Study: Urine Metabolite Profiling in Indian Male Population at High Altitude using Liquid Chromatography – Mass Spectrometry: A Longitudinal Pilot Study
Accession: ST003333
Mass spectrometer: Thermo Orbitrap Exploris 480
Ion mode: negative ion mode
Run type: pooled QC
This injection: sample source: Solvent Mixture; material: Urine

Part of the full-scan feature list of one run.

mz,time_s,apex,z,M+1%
150.055,139,3.6e6,-,-
1143.822,139,2.6e6,2,93
703.181,139,2.4e6,-,-
669.176,139,2.2e6,-,-
145.050,140,2.5e6,-,-
151.061,140,2.3e6,-,-
119.035,141,1.0e7,-,-
1307.369,141,4.9e6,1,69
101.061,141,3.2e6,-,-
1307.870,141,2.7e6,2,123
226.388,141,2.7e6,-,-
187.060,141,2.6e6,-,-
113.024,142,1.2e7,1,5
115.040,142,1.1e7,1,6
577.169,142,3.8e6,1,35
239.078,142,3.7e6,1,11
275.054,142,3.0e6,-,-
691.137,142,2.7e6,-,-
424.063,142,2.6e6,-,-
1471.418,142,1.8e6,-,-
675.163,143,1.2e7,1,34
250.074,143,5.0e6,1,10
751.147,143,3.3e6,1,40
112.051,143,2.6e6,-,-
1002.257,143,1.8e6,-,-
656.145,144,6.9e6,1,35
220.975,145,7.8e6,1,8
319.060,145,3.0e6,-,-
362.063,145,2.3e6,1,21
446.140,145,2.3e6,1,26
262.002,145,1.7e6,-,-
446.036,146,2.6e6,1,16
199.804,146,2.2e6,-,-
348.069,146,2.1e6,-,-
155.034,146,1.8e6,-,-
329.050,147,7.7e6,1,16
262.986,147,3.7e6,-,-
384.045,147,2.7e6,1,16
115.040,148,8.8e6,-,-
175.061,148,4.5e6,-,-
319.066,148,2.3e6,1,22
173.045,148,2.3e6,-,-
610.162,149,3.6e6,1,25
301.092,149,2.1e6,-,-
201.801,149,1.9e6,-,-
215.103,150,1.1e7,1,10
187.061,150,8.1e6,1,9
167.034,150,2.1e6,-,-
246.991,150,1.7e6,-,-
143.035,151,9.5e6,-,-
187.024,151,8.7e6,-,-
327.084,151,5.7e6,1,11
197.067,151,2.9e6,-,-
252.146,151,2.1e6,-,-
162.838,151,2.0e6,-,-
148.973,151,2.0e6,-,-
257.113,151,1.7e6,1,16
188.092,152,6.5e6,1,10
381.034,152,6.0e6,1,10
162.022,152,2.6e6,-,-
160.841,152,2.1e6,-,-
246.097,152,2.0e6,1,13
567.142,152,1.7e6,-,-
248.059,152,1.7e6,-,-
178.050,153,1.0e7,-,-
144.066,154,2.6e6,-,-
318.082,154,1.6e6,-,-
128.035,155,8.0e6,1,7
285.061,156,7.1e6,1,12
125.024,156,4.4e6,-,-
281.125,156,1.9e6,-,-
143.035,157,1.3e7,1,6
128.035,158,8.1e6,1,7
301.055,158,6.7e6,1,16
148.973,158,3.7e6,-,-
195.052,158,3.1e6,1,8
387.060,158,1.7e6,-,-
206.996,158,1.8e6,-,-
328.066,159,8.9e6,1,12
113.024,159,8.0e6,-,-
309.112,159,6.7e6,1,14
144.066,159,2.2e6,-,-
217.988,159,1.7e6,-,-
161.081,159,1.7e6,-,-
335.053,160,8.5e6,1,14
112.985,160,5.3e6,-,-
299.076,160,5.2e6,1,15
137.024,160,4.1e6,1,7
295.092,160,3.8e6,-,-
258.991,160,1.7e6,-,-
208.975,161,7.8e6,-,-
277.082,161,3.8e6,1,16
345.081,161,1.6e6,-,-
516.102,162,5.0e6,1,17
394.066,162,1.8e6,-,-
203.001,163,9.6e6,1,6
332.076,163,8.0e6,1,13
196.072,163,2.7e6,1,9
288.108,163,2.6e6,1,16
629.182,163,2.2e6,1,19
543.113,164,1.8e6,1,20
342.082,165,4.7e6,1,12
208.958,165,3.8e6,-,-
518.045,165,2.5e6,1,17
242.066,165,2.4e6,-,-
202.071,167,8.1e6,1,11
283.067,167,3.4e6,1,10
260.077,167,2.6e6,1,12
275.070,167,2.3e6,-,-
187.061,167,2.2e6,-,-
166.050,168,1.1e7,1,12
168.030,168,8.6e6,-,-
161.045,168,8.2e6,1,7
166.045,168,5.1e6,-,-
493.021,168,4.4e6,1,15
325.963,168,2.1e6,-,-
133.050,168,2.0e6,-,-
515.003,168,1.8e6,1,19
545.056,168,1.7e6,-,-
248.970,169,1.3e7,1,8
293.054,169,5.7e6,1,8
303.082,169,4.0e6,1,17
412.055,169,2.7e6,-,-
173.045,169,2.4e6,-,-
230.012,169,2.1e6,-,-
425.095,169,1.6e6,-,-
198.040,171,4.3e6,1,16
205.980,171,1.9e6,-,-
193.061,172,3.8e6,-,-
173.081,172,3.4e6,1,14
290.087,172,2.0e6,-,-
255.044,173,1.8e6,-,-
119.035,174,7.5e6,-,-
314.051,174,2.5e6,1,15
123.008,174,1.7e6,-,-
167.046,174,1.3e7,1,7
125.024,174,9.1e6,1,9
126.031,174,6.3e6,-,-
117.055,174,5.0e6,-,-
205.980,174,4.3e6,-,-
456.026,174,3.7e6,1,16
284.937,174,3.0e6,-,-
432.950,174,2.9e6,1,17
410.968,174,2.6e6,-,-
270.109,174,1.7e6,-,-
340.066,175,4.3e6,1,17
111.009,175,3.8e6,-,-
243.134,175,2.6e6,1,13
123.056,175,2.6e6,-,-
777.110,175,1.8e6,1,37
246.991,176,1.5e7,1,9
262.074,176,4.6e6,1,11
209.056,176,4.4e6,-,-
336.071,176,2.8e6,1,18
249.006,176,2.5e6,1,10
571.122,176,2.5e6,1,23
175.061,176,1.7e6,-,-
149.072,176,1.6e6,-,-
131.035,177,3.4e6,-,-
154.998,177,2.2e6,-,-
521.139,177,1.7e6,1,22
342.082,179,3.8e6,1,18
159.066,179,2.1e6,1,10
126.031,181,6.1e6,-,-
175.061,181,4.6e6,1,10
124.040,181,2.1e6,-,-
117.055,181,6.7e6,-,-
165.066,181,1.6e6,-,-
463.101,182,4.6e6,1,24
575.197,182,2.8e6,1,30
731.276,182,2.6e6,1,40
497.176,182,2.1e6,1,21
401.111,183,5.1e6,1,17
198.076,183,1.9e6,-,-
267.072,183,1.8e6,-,-
199.804,184,1.4e7,1,4
243.991,184,5.4e6,1,9
450.125,184,2.6e6,-,-
599.117,185,3.9e6,1,34
119.035,186,7.5e6,-,-
117.055,187,1.4e7,1,7
149.046,187,7.3e6,1,6
281.088,187,5.3e6,1,12
594.138,187,3.4e6,1,26
515.071,187,2.4e6,1,16
466.958,187,2.2e6,-,-
187.061,187,2.0e6,-,-
296.099,187,2.0e6,-,-
312.932,187,1.7e6,-,-
182.027,188,5.8e6,-,-
461.979,188,5.2e6,1,12
510.092,188,4.5e6,1,25
201.801,188,3.0e6,-,-
145.050,188,2.5e6,-,-
307.953,188,2.4e6,-,-
483.961,188,2.1e6,-,-
254.957,188,2.0e6,-,-
583.151,189,1.9e6,1,25
148.040,189,1.7e6,-,-
260.022,191,2.3e6,1,12
